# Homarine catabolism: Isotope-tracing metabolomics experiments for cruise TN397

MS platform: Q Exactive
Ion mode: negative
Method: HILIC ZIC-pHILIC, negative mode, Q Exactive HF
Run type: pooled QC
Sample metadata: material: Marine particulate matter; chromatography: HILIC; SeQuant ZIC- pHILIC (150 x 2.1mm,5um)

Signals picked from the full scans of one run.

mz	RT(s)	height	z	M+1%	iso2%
80.9641	978	7.6e5	-	-	-
61.0175	978	4.8e5	-	-	-
106.0401	980	9.0e6	1	5	1
65.0134	980	1.5e6	-	-	-
92.0243	980	1.2e6	-	-	-
145.0512	980	8.9e5	-	-	-
76.9869	980	7.7e5	-	-	-
81.0447	980	7.3e5	-	-	-
82.0287	980	6.7e5	-	-	-
66.0086	980	5.8e5	-	-	-
107.0241	980	5.0e5	-	-	-
110.0350	980	5.0e5	-	-	-
95.0240	980	5.0e5	-	-	-
83.0240	981	2.8e6	1	4	-
91.0291	981	1.6e6	1	9	-
68.0130	981	1.1e6	-	-	-
82.0400	981	7.0e5	-	-	-
109.0397	982	2.4e6	-	-	-
136.0508	982	7.5e5	1	7	-
148.0509	982	6.5e5	1	9	-
105.0448	982	6.2e5	-	-	-
131.0355	982	5.9e5	1	8	29
134.0351	982	5.6e5	1	7	-
96.9590	983	1.0e7	-	-	-
107.0353	983	2.9e6	1	4	-
61.9872	983	1.6e6	-	-	-
132.0559	983	1.5e6	1	11	-
121.0510	983	8.2e5	-	-	-
122.0350	983	7.4e5	-	-	-
120.0558	983	7.4e5	-	-	-
163.0619	983	5.9e5	-	-	-
118.0401	983	5.3e5	-	-	-
61.0006	984	6.9e5	-	-	-
61.0166	984	5.5e5	-	-	-
80.9641	986	7.0e5	-	-	-
96.9591	987	1.0e6	-	-	-
80.9641	997	6.4e5	-	-	-
90.0087	997	5.0e5	-	-	-
61.0166	1005	6.3e5	-	-	-
122.0350	1007	5.0e5	-	-	-
109.0397	1008	2.1e6	-	-	-
61.0166	1012	6.5e5	-	-	-
96.9590	1013	6.8e5	-	-	-
122.0350	1017	4.8e5	-	-	-
96.9590	1024	6.6e5	-	-	-
61.9872	1025	1.4e6	-	-	-
116.9276	1029	1.3e6	-	-	-
91.0291	1035	8.7e5	-	-	-
109.0397	1046	2.0e6	-	-	-
80.9641	1046	7.7e5	-	-	-
122.0350	1046	4.8e5	-	-	-
116.9276	1047	1.2e6	-	-	-
107.0353	1049	2.1e6	-	-	-
132.0558	1049	1.1e6	-	-	-
145.0512	1049	6.9e5	1	9	7
122.0350	1049	6.2e5	-	-	-
131.0355	1049	5.5e5	-	-	-
105.0448	1049	5.0e5	-	-	-
90.0087	1049	5.0e5	-	-	-
61.9872	1050	1.3e6	-	-	-
96.9590	1052	1.4e6	-	-	-
98.9658	1052	7.3e5	-	-	-
91.0291	1057	1.4e6	-	-	-
120.0558	1057	5.7e5	-	-	-
122.0350	1057	5.4e5	-	-	-
130.0402	1057	4.8e5	-	-	-
61.0167	1058	7.2e5	-	-	-
132.9835	1062	5.5e5	-	-	-
91.0291	1064	8.9e5	-	-	-
98.9658	1064	6.8e5	-	-	-
61.0167	1071	5.5e5	-	-	-
61.9872	1072	1.2e6	-	-	-
82.0287	1072	5.6e5	-	-	-
131.0355	1076	4.8e5	-	-	-
98.9658	1080	6.4e5	-	-	-
91.0291	1083	9.8e5	-	-	-
61.0174	1087	4.9e5	-	-	-
107.0353	1090	1.8e6	-	-	-
145.0512	1090	7.0e5	1	10	6
122.0350	1090	5.5e5	-	-	-
148.0509	1090	5.1e5	-	-	-
120.0558	1091	5.0e5	-	-	-
98.9658	1095	5.8e5	-	-	-
106.0401	1100	5.6e6	-	-	-
107.0353	1100	1.7e6	-	-	-
109.0397	1100	1.7e6	-	-	-
91.0291	1100	1.0e6	-	-	-
132.0559	1100	8.7e5	1	7	-
145.0512	1100	5.7e5	-	-	-
136.0508	1101	5.4e5	-	-	-
148.0509	1101	4.9e5	-	-	-
96.9591	1104	1.5e6	-	-	-
61.9872	1104	1.1e6	-	-	-
61.9960	1104	4.9e5	-	-	-
98.9658	1111	6.4e5	-	-	-
80.9641	1112	7.4e5	-	-	-
61.9872	1114	1.1e6	-	-	-
83.0240	1115	1.1e6	-	-	-
83.0240	1121	1.2e6	-	-	-
98.9658	1121	5.3e5	-	-	-
